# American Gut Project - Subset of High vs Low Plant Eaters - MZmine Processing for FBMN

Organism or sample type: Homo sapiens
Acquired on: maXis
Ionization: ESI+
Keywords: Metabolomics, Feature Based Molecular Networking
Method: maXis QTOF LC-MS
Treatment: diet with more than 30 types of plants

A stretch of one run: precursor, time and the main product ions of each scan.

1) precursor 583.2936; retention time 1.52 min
mz,intensity
131.0665,2
205.9426,2
218.9397,2
287.1429,2
320.1527,2
342.8459,2
357.8058,3
361.7772,2
364.1670,2
388.1170,2
389.1747,1
408.1735,2
442.7981,2
510.2982,2
514.2812,2
525.2891,21
526.2946,4
557.0665,2
570.6132,2
578.7266,2
581.2852,2
583.2936,100

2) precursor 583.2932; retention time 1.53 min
mz,intensity
224.9110,2
233.8384,3
237.0751,2
276.1052,2
290.8659,1
291.9039,2
296.8398,1
319.1270,1
359.8826,1
407.2084,1
413.2176,1
453.2142,1
461.5305,2
481.2849,1
525.2861,26
526.2986,7
540.7597,2
541.3921,2
556.3892,2
565.5125,1
568.2920,2
583.2927,100

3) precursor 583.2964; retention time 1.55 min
mz,intensity
89.0612,2
91.0615,1
184.0974,1
212.9559,3
266.8390,2
266.8990,1
365.8318,1
369.3196,1
376.1990,1
391.9925,2
420.2808,1
460.7286,1
483.5742,2
488.2480,2
516.9733,1
525.2855,18
526.2950,5
539.4540,2
553.7786,2
555.1405,1
581.1852,1
583.2937,100

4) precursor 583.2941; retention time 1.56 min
mz,intensity
225.1074,2
275.1072,1
378.1355,1
389.8614,1
401.7450,1
407.1906,1
470.2932,1
476.7915,1
490.1496,1
495.2395,1
510.8748,1
525.2882,15
526.2914,4
527.2879,1
532.2326,1
532.8560,1
538.3139,2
539.2553,1
542.6583,1
567.3069,1
581.2820,1
583.2936,100

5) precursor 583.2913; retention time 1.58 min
mz,intensity
89.0582,2
97.0648,3
239.1419,3
243.1521,3
259.1146,2
275.1194,3
365.1509,3
379.7305,3
400.7826,2
406.0540,3
462.9363,2
466.8383,2
480.2337,3
486.7727,3
486.8164,2
490.4202,2
492.6916,2
524.9731,3
525.2900,24
526.2889,2
559.2455,2
583.2937,100

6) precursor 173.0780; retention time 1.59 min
mz,intensity
84.9604,18
97.9901,8
102.9704,7
116.9224,6
125.9632,9
127.0405,4
144.9808,8
145.0779,11
149.9426,11
149.9602,8
150.0139,39
153.9603,10
159.9698,12
165.0082,9
170.9654,7
173.0796,100

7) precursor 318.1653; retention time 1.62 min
mz,intensity
89.0606,5
111.1191,5
133.0867,8
134.9716,4
163.0117,3
186.0314,3
186.9117,3
193.0632,4
198.9466,5
205.8612,4
214.1133,3
228.8977,6
251.0043,3
277.0939,4
281.1462,7
285.2061,5
289.0747,7
291.0480,5
292.9035,4
316.1436,4
316.1749,6
318.1655,100

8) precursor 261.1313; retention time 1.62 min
mz,intensity
148.0584,20
188.9688,9
215.8571,9
253.9589,12
254.9467,27
259.1118,17
259.1938,9
261.1328,100

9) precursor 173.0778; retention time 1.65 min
mz,intensity
75.0429,11
84.9605,6
85.0994,4
104.0037,9
118.9112,8
119.9547,6
130.9666,13
132.0051,9
138.9862,4
142.9860,10
144.9818,5
145.0091,3
145.0528,14
148.9749,5
149.9382,6
149.9680,10
150.0125,18
153.9554,8
160.1660,8
162.0081,6
173.0786,100

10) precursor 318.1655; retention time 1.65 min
mz,intensity
89.0597,5
216.9747,4
232.9750,4
264.8997,3
276.0922,5
285.8765,4
296.0708,5
305.9079,4
316.1647,4
318.1643,100

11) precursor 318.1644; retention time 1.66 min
mz,intensity
89.0596,8
105.0196,4
111.1160,7
201.1453,8
210.0037,8
275.8946,5
277.8872,5
288.1515,12
298.9641,4
314.7508,7
316.1623,12
318.1656,100

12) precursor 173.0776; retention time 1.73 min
mz,intensity
84.9596,11
89.9370,8
96.0845,13
100.1133,12
104.0079,8
111.9753,10
112.0070,11
126.9689,13
132.0058,18
132.9559,13
136.9365,24
142.9853,9
150.0124,16
168.0196,9
173.0769,100

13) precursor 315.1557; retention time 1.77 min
mz,intensity
89.0597,7
91.0559,6
133.0888,6
145.0171,5
149.0180,5
149.0576,5
181.0418,6
183.0703,7
192.9094,6
217.9448,5
239.1469,6
245.8953,5
250.8532,6
273.2164,7
277.0781,5
284.9034,5
291.9013,7
295.0646,7
295.0958,7
295.9189,9
298.9207,8
315.1572,100

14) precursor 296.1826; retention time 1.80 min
mz,intensity
80.0480,14
80.9459,6
84.9549,9
89.0602,100
102.0666,11
107.0671,11
109.1057,8
124.0773,8
133.0846,98
134.0855,11
146.0904,10
159.1034,15
171.1417,12
177.1128,10
181.9019,9
185.9285,10
192.9944,9
220.9595,8
222.1618,12
249.1190,7
250.9355,7
282.9109,13

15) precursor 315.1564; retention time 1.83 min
mz,intensity
89.0603,5
130.0442,7
144.0780,7
149.0597,11
161.0651,5
166.0891,14
181.0342,12
189.0430,6
207.0554,18
225.0606,9
233.0686,6
251.0793,15
261.8947,10
263.9073,5
270.2042,5
273.8849,5
273.9052,7
275.8837,9
280.9197,8
298.1163,8
313.3049,6
315.1574,100

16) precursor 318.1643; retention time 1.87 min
mz,intensity
84.9594,2
87.0460,2
89.0560,3
102.0693,1
124.0805,1
129.0508,2
133.0807,3
136.9326,1
144.0724,2
207.0552,1
227.8411,1
228.9195,1
231.0425,1
243.0540,1
258.9698,1
267.9203,2
275.8908,2
277.8843,3
288.8996,2
307.1068,2
316.1586,4
318.1652,100

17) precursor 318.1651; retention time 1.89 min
mz,intensity
89.0585,8
90.0263,1
102.0668,1
132.0592,1
133.0841,4
142.9769,1
154.0173,2
175.0519,1
183.0783,2
188.9234,1
191.0025,1
193.0645,3
231.0519,1
231.1249,2
237.1042,1
273.7365,2
292.9043,1
293.8995,1
300.1216,2
301.1575,1
316.1585,4
318.1644,100

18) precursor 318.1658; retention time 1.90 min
mz,intensity
80.0574,3
89.0614,2
102.0638,3
133.0867,4
145.9752,2
158.9273,2
165.9679,2
186.9326,2
194.0439,3
203.1258,3
227.2011,2
232.8894,2
240.1590,2
247.9024,1
270.9621,2
273.8774,3
277.0929,1
279.0566,2
295.8725,1
315.7754,1
316.1639,3
318.1652,100

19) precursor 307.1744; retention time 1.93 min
mz,intensity
89.0598,100
113.8701,18
133.0849,35
136.0732,12
144.0761,8
177.1139,31
178.1113,11
193.0678,14
221.1298,14
227.8816,12
229.8972,13
238.8880,8
241.1516,12
246.8880,10
263.9014,23
264.9022,10
278.9319,15
281.9150,18
284.9383,10
285.1536,15
305.1061,9
305.1559,34

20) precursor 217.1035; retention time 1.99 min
mz,intensity
97.1049,11
149.0202,6
156.9970,13
215.0892,6
217.1048,100

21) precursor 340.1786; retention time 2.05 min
mz,intensity
81.0699,5
89.0582,3
171.8567,3
205.0123,3
215.1065,3
220.9488,2
221.8621,3
251.0691,2
292.1305,3
296.1672,2
296.8811,4
296.9119,2
317.1621,5
317.8869,2
321.8676,2
323.0926,2
330.8495,4
334.8998,4
338.1086,7
338.1731,4
338.6620,4
340.1770,100

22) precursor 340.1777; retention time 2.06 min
mz,intensity
124.0815,5
133.0858,3
134.0869,4
179.1205,4
206.9242,6
210.9340,3
221.1505,4
222.9383,3
259.9283,5
271.8524,3
295.9885,3
299.8976,5
301.8402,4
305.9019,5
311.0763,3
312.0251,4
315.8820,4
330.2026,2
332.2182,2
334.3914,3
334.8907,3
340.1787,100

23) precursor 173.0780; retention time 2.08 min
mz,intensity
80.9923,12
85.9441,8
88.0387,10
90.9065,9
95.0881,12
100.1150,13
109.1018,10
126.9237,9
128.9850,10
132.0020,5
141.9522,16
142.9848,13
145.1064,12
148.9649,10
150.0096,40
173.0776,100

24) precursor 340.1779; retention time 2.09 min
mz,intensity
80.0566,2
87.0452,2
89.0595,1
111.0746,2
133.0865,2
144.0760,2
155.0658,2
183.0402,2
188.0347,2
207.0554,2
251.1582,2
254.0816,2
275.9053,4
306.1532,2
308.8988,2
314.9274,2
324.3688,2
334.3810,3
338.0245,1
338.1060,2
338.1682,2
340.1776,100

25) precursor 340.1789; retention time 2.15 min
mz,intensity
87.0453,1
88.9681,1
89.0577,4
102.0681,1
103.0818,1
131.0706,1
133.0866,2
176.9661,1
177.1048,1
184.0777,1
277.0979,1
297.3705,1
305.2923,1
309.3826,1
316.8238,1
330.3741,1
337.6719,1
337.8894,1
338.0413,1
338.1047,1
338.1635,2
340.1782,100

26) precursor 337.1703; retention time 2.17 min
mz,intensity
89.0580,14
103.0398,4
107.0739,5
124.0810,5
133.0846,12
144.0793,17
152.0598,7
163.0255,18
166.0921,11
174.0728,4
177.1115,13
207.0535,7
222.1338,4
233.0702,14
240.1047,4
248.1082,6
251.0796,21
257.8857,4
277.0982,7
321.1212,7
335.2309,5
337.1689,100

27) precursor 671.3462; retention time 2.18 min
mz,intensity
178.1211,2
217.1054,1
227.0573,1
243.1533,1
244.8853,2
255.9854,1
298.9810,1
401.7343,1
451.2188,1
487.4119,1
508.2736,2
524.6646,1
528.2429,1
583.3116,1
595.3303,1
613.3418,14
614.3451,3
627.3128,1
631.4339,1
638.6958,1
668.3665,2
671.3474,100

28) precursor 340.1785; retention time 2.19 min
mz,intensity
89.0592,1
102.0669,1
133.0871,3
338.1658,1
338.6750,1
340.1783,100

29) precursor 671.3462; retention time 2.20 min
mz,intensity
197.0478,1
227.1282,1
231.0503,1
246.1810,1
319.1308,3
337.0940,2
351.0946,1
364.1492,1
439.7617,2
475.8152,2
489.1293,1
493.2741,1
497.7272,1
507.2784,1
533.5902,1
592.0134,1
613.3336,8
614.3340,5
625.1387,1
638.3804,1
645.5320,2
671.3475,100

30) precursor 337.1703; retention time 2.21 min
mz,intensity
89.0606,11
100.9906,4
102.0671,3
133.0865,8
144.0775,9
145.0154,4
161.0673,4
163.0303,5
174.0768,5
177.1099,5
181.0370,8
183.0827,2
188.1013,4
196.0852,3
207.0523,7
233.0689,3
251.0808,13
277.0932,5
303.1151,5
312.9362,2
321.1197,7
337.1714,100

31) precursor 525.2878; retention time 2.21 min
mz,intensity
89.0576,7
93.0627,8
97.9655,9
219.0553,9
256.0834,10
285.2111,9
321.9388,12
322.0701,9
322.1123,13
332.3698,8
333.8678,7
335.8767,7
368.1999,9
412.8960,9
418.7050,9
423.7744,8
445.4160,8
457.7681,7
469.3134,11
469.4809,9
523.2786,19
525.2911,100

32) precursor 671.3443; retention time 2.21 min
mz,intensity
103.0379,1
136.0711,2
191.0874,1
230.1658,1
255.1398,1
258.8552,1
261.0655,1
275.1033,1
290.1365,1
304.2901,2
375.1990,2
446.7487,1
474.8062,1
482.0891,2
521.3817,2
538.7910,1
554.7374,1
581.7264,1
613.3360,13
614.3432,5
615.3412,2
671.3464,100

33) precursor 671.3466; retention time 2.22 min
mz,intensity
93.0726,2
117.0689,2
182.1188,2
363.1573,2
377.0423,3
390.0349,1
395.2146,1
428.8702,2
481.2663,2
497.8837,1
510.2791,2
513.2341,1
514.6655,2
519.9377,2
595.3309,2
613.3441,13
614.2058,2
614.3552,4
623.3135,2
653.3406,2
668.3631,2
671.3463,100

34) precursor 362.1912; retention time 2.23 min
mz,intensity
87.0424,2
89.0614,7
94.0629,2
102.0682,2
109.1030,3
133.0800,1
140.9127,3
144.0767,2
177.1121,2
189.1560,2
201.1089,1
203.0009,2
260.0982,2
274.1684,2
301.1132,2
323.0624,2
325.8512,2
329.8977,1
334.3883,2
359.6930,2
360.1797,6
362.1896,100

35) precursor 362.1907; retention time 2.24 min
mz,intensity
77.0383,2
86.0123,2
89.0625,4
133.0888,4
144.0745,2
166.0953,2
188.0996,2
195.0160,2
211.1330,2
215.0750,2
225.8886,1
234.0863,2
251.0730,2
255.2399,2
274.9895,2
287.9572,2
331.8770,2
332.8842,2
340.3872,2
352.9500,2
359.6858,5
362.1909,100

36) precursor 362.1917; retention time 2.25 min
mz,intensity
87.0433,1
89.0601,2
90.0610,1
124.0790,1
133.0823,2
166.0898,3
176.9091,1
195.1203,1
251.0757,1
255.8912,1
303.2435,2
317.1161,1
317.1728,2
336.9156,1
337.2162,1
338.7956,1
341.0377,1
350.3249,2
359.6806,2
359.7108,2
360.1764,1
362.1905,100

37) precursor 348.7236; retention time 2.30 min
mz,intensity
87.0447,18
89.0598,100
90.0623,7
102.0671,6
103.0365,10
124.0808,10
133.0864,55
143.0943,9
155.0981,10
163.1000,12
164.0687,6
166.0897,24
177.1104,37
179.1094,7
199.1281,6
221.1340,13
239.1523,9
240.1508,7
244.8561,7
319.8510,6
323.8826,8
347.1700,10

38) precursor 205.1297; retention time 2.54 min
mz,intensity
81.0709,10
131.9726,12
174.0895,12
177.1131,13
196.9422,8
205.1319,100

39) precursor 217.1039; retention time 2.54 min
mz,intensity
81.0654,4
87.0414,5
155.9688,5
158.9297,5
176.9539,4
177.0702,5
211.9825,5
217.1026,100

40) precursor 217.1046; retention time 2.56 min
mz,intensity
87.9636,8
156.1713,8
158.0932,6
203.9240,12
204.2212,3
215.0827,10
217.1028,100

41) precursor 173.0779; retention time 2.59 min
mz,intensity
84.9607,18
99.0028,17
115.0042,18
129.0715,24
130.9635,11
131.9492,9
131.9696,10
132.0060,22
148.9641,17
150.0161,94
152.1495,5
173.0756,100

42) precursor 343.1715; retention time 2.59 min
mz,intensity
117.0666,3
129.0708,3
165.0764,4
189.0367,3
197.9301,4
201.0767,6
241.0577,4
252.1197,3
257.1145,4
258.0326,4
261.9935,5
275.0609,3
295.1448,4
300.8470,3
303.1099,3
313.1519,3
325.8550,3
341.0911,3
341.1153,4
341.1522,11
341.2656,3
343.1718,100

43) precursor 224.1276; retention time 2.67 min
mz,intensity
119.0859,8
120.9475,11
138.0886,8
149.0255,12
158.9703,9
163.0932,19
168.0818,11
191.0005,13
194.0807,10
210.1382,12
217.0995,6
224.1256,100

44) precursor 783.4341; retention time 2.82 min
mz,intensity
89.0591,2
127.0781,1
185.1313,1
187.1540,1
190.1319,1
215.1267,2
228.1059,1
425.1461,1
435.2529,1
437.2537,1
446.1943,1
579.2027,1
595.3347,1
613.3467,1
661.4103,2
681.3937,1
710.8453,1
779.4369,1
780.4569,1
781.3786,2
781.4493,4
783.4350,100

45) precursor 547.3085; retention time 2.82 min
mz,intensity
80.0553,2
89.0604,6
124.0812,2
131.0571,2
133.0868,5
139.0518,2
144.0829,3
161.0122,2
177.1128,2
191.1272,2
199.1297,8
203.1171,2
233.0766,2
255.8070,2
295.1799,2
339.1918,2
371.2505,2
427.7492,2
489.3031,2
544.3262,4
545.2898,11
547.3068,100

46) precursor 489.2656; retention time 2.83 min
mz,intensity
89.0593,8
109.0996,3
133.0624,3
144.0811,4
148.0563,4
161.0120,3
215.1266,8
224.1323,5
259.1501,4
311.1878,4
339.6986,3
387.1672,3
389.2096,4
394.2153,3
405.2335,3
409.2260,4
438.2354,3
474.3604,8
486.2276,3
487.2480,9
487.2961,4
489.2640,100

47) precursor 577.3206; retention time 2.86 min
mz,intensity
89.0612,3
115.0539,2
117.0893,2
133.0840,7
147.1041,2
166.0842,2
177.1108,2
199.1010,2
207.0550,2
232.1287,2
236.1268,2
253.1324,2
353.0277,2
376.2023,2
407.1877,2
413.2260,2
472.5142,2
532.2070,2
554.6241,2
575.2970,2
575.5497,2
577.3195,100

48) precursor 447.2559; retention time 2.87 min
mz,intensity
128.0695,1
161.1318,1
175.1466,1
204.0935,1
331.1783,1
411.2165,1
428.3185,1
429.3322,1
430.3300,13
431.3311,5
445.1795,1
445.2093,1
445.2409,1
447.2556,100

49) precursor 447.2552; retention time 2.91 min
mz,intensity
79.0560,2
81.0369,4
89.0613,4
128.0741,3
141.0569,3
161.1359,3
166.0809,3
255.2045,3
298.1783,3
336.2177,2
357.2549,2
361.1856,2
383.6959,3
409.1700,2
410.3113,2
418.2009,3
428.3120,11
430.3302,27
431.3343,6
444.2731,2
445.2431,6
447.2565,100

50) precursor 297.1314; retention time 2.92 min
mz,intensity
91.0549,8
95.0844,28
122.9319,5
135.1089,7
145.0151,7
153.1254,39
183.0947,5
189.0434,8
191.0220,6
207.0455,6
213.1380,9
215.1354,9
216.1296,6
235.1109,7
235.1335,10
236.1317,11
237.0855,10
237.1128,7
251.0792,8
279.2296,6
295.1517,100
297.1331,65

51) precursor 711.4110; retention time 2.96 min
mz,intensity
89.0634,2
107.0855,2
109.1011,1
118.0763,1
133.0845,2
143.1118,2
238.1336,1
266.1786,1
367.1639,1
473.1268,1
537.0274,1
566.1870,1
569.3368,1
595.3280,1
618.9808,1
627.3992,1
648.3835,1
708.2738,1
708.3829,3
709.2998,3
709.4113,2
711.4126,100

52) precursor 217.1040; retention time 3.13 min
mz,intensity
87.0414,7
129.0623,8
174.1859,22
198.0453,9
198.1767,7
215.0872,19
217.1034,100

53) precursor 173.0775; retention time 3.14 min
mz,intensity
109.1016,8
129.9466,14
132.9576,10
150.0099,11
154.1350,5
155.1110,12
173.0775,100

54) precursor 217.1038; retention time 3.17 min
mz,intensity
105.0696,5
134.0163,8
155.9645,5
156.1784,6
174.1819,24
175.1915,6
192.9473,4
198.1832,5
217.1028,100

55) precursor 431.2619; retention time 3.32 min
mz,intensity
79.0582,2
88.8931,2
107.0720,1
112.0409,1
128.0603,1
131.0680,1
135.0800,2
137.0851,1
139.0458,1
166.1987,1
171.1353,5
177.1131,2
210.0196,1
221.0133,2
229.0466,2
249.1200,2
261.9610,1
331.1776,1
354.2373,2
403.1449,2
429.2449,1
431.2604,100

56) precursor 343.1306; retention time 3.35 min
mz,intensity
93.0683,1
107.0485,3
129.0681,4
144.0657,2
177.1224,2
223.1751,1
227.1988,1
233.2338,2
240.2330,9
243.1442,2
300.1726,6
301.1596,2
302.8400,2
307.1474,3
317.1747,2
318.1835,2
336.1233,3
341.0747,3
341.1866,2
341.2740,4
343.1323,100

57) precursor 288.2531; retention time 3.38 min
mz,intensity
83.0611,6
102.0559,6
102.0908,7
113.0586,4
114.0501,7
121.1001,6
128.0629,6
135.1139,7
140.9818,5
145.0478,5
169.0893,4
173.0933,6
185.2073,5
225.1829,5
235.0447,6
242.2439,10
288.2546,100

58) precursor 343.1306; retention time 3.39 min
mz,intensity
105.0744,5
146.0632,4
147.0508,4
153.0869,3
163.1512,4
164.8292,3
165.1255,4
166.9882,4
171.0603,6
185.0604,4
195.1379,4
197.1081,4
199.1505,6
221.1486,5
272.8115,3
282.1806,4
300.1740,6
317.1770,4
319.1688,3
327.9254,5
341.1290,5
343.1291,100

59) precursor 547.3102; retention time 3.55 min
mz,intensity
80.0535,1
95.0508,1
111.0824,1
171.1370,1
173.1354,2
187.1533,1
199.1682,3
216.1244,1
227.1975,2
233.0410,1
243.9444,1
269.2046,1
365.1778,1
375.2078,1
492.2910,1
496.0170,1
501.2990,1
504.3205,2
545.3663,25
547.3081,100

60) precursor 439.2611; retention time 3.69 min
mz,intensity
89.0603,5
133.0847,4
155.1405,2
177.1126,2
199.1679,28
200.1737,4
436.2507,2
436.7507,2
437.1896,2
437.2495,2
439.2592,100

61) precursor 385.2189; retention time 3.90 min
mz,intensity
83.0455,1
95.0837,1
134.8437,1
146.0051,1
163.0263,1
171.0128,1
172.0139,1
174.9220,1
177.1095,1
179.1765,1
187.0611,3
199.1639,1
233.0627,1
234.1068,1
324.2144,1
331.3189,1
342.2203,1
360.2274,2
361.2190,1
383.2178,1
383.2563,1
385.2189,100

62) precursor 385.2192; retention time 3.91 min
mz,intensity
91.0548,1
109.0647,1
115.0529,1
164.0293,1
184.1667,1
187.0462,2
203.1826,1
212.2432,1
259.2037,1
296.8669,1
309.0714,1
324.1989,1
341.1970,1
359.2274,1
360.2368,1
361.2236,1
371.2334,1
383.0446,1
383.1461,1
383.2062,1
383.3264,1
385.2186,100

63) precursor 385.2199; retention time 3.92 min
mz,intensity
95.0491,2
106.0765,3
109.0973,2
115.0519,3
147.1184,1
149.0961,2
175.0959,2
227.1812,2
231.0651,2
231.0923,2
267.1990,2
340.2569,2
343.2139,1
349.2937,2
359.1840,3
360.2352,1
360.9422,1
360.9724,2
365.1654,2
383.1899,2
383.7103,3
385.2183,100
